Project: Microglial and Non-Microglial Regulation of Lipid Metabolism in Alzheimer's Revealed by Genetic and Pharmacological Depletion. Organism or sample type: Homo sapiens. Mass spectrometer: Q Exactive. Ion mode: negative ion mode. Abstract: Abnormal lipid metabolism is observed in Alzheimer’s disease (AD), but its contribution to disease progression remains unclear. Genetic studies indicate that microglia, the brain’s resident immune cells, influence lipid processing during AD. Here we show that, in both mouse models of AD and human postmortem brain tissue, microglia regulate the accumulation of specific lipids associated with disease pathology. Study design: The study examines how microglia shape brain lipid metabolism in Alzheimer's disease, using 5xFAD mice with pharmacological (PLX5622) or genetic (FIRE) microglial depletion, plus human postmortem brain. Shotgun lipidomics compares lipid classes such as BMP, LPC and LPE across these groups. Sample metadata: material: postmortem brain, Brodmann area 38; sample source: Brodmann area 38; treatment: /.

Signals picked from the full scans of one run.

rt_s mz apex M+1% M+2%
216 860.428 5.1e4 - -
217 781.513 5.5e4 - -
217 787.848 5.0e4 - -
217 672.875 4.4e4 - -
217 973.829 5.2e4 - -
218 756.930 5.3e4 - -
218 685.441 5.1e4 - -
218 988.836 4.7e4 - -
218 844.636 5.4e4 - -
218 721.496 4.2e4 - -
219 724.444 5.5e4 - -
219 630.535 5.5e4 - -
219 878.888 5.1e4 - -
220 580.358 5.4e4 - -
220 779.536 5.7e4 - -
220 810.937 5.7e4 - -
220 640.341 5.3e4 - -
220 905.650 5.2e4 - -
220 934.934 5.0e4 - -
220 712.434 4.5e4 - -
220 805.551 4.5e4 - -
221 634.367 5.4e4 - -
221 699.490 5.3e4 - -
221 900.511 4.2e4 - -
221 574.952 5.0e4 - -
222 846.543 5.5e4 - -
222 973.830 5.2e4 - -
222 861.887 5.6e4 - -
222 982.514 5.5e4 - -
222 821.547 5.2e4 - -
222 566.949 5.1e4 - -
222 983.911 4.2e4 - -
223 963.482 5.3e4 - -
223 817.496 4.3e4 - -
223 678.356 5.5e4 - -
225 889.570 5.5e4 - -
225 584.351 4.7e4 - -
225 627.447 5.6e4 - -
226 607.381 5.0e4 - -
226 792.524 5.2e4 - -
226 823.576 4.8e4 - -
226 872.529 4.4e4 - -
226 868.523 4.1e4 - -
227 950.916 5.0e4 - -
227 581.429 4.6e4 - -
227 684.437 4.4e4 - -
227 595.883 5.4e4 - -
227 558.278 4.3e4 - -
228 743.536 5.3e4 - -
228 588.502 4.7e4 - -
228 701.414 5.6e4 - -
228 781.513 5.4e4 - -
228 810.938 4.9e4 - -
228 621.284 4.8e4 - -
228 756.930 4.5e4 - -
229 634.367 4.7e4 - -
230 857.924 4.7e4 - -
230 620.860 5.6e4 - -
231 592.562 5.3e4 - -
231 617.366 5.2e4 - -
231 792.510 5.1e4 - -
231 812.574 4.8e4 - -
232 771.529 5.4e4 - -
232 856.563 5.3e4 - -
232 874.600 4.6e4 - -
232 831.530 5.5e4 - -
232 660.547 5.0e4 - -
233 607.468 5.0e4 - -
234 867.924 4.3e4 - -
235 911.884 5.7e4 - -
235 963.482 5.1e4 - -
236 699.490 5.6e4 - -
236 592.562 5.0e4 - -
236 600.941 4.4e4 - -
237 872.529 5.7e4 - -
237 574.952 4.6e4 - -
239 701.414 5.3e4 - -
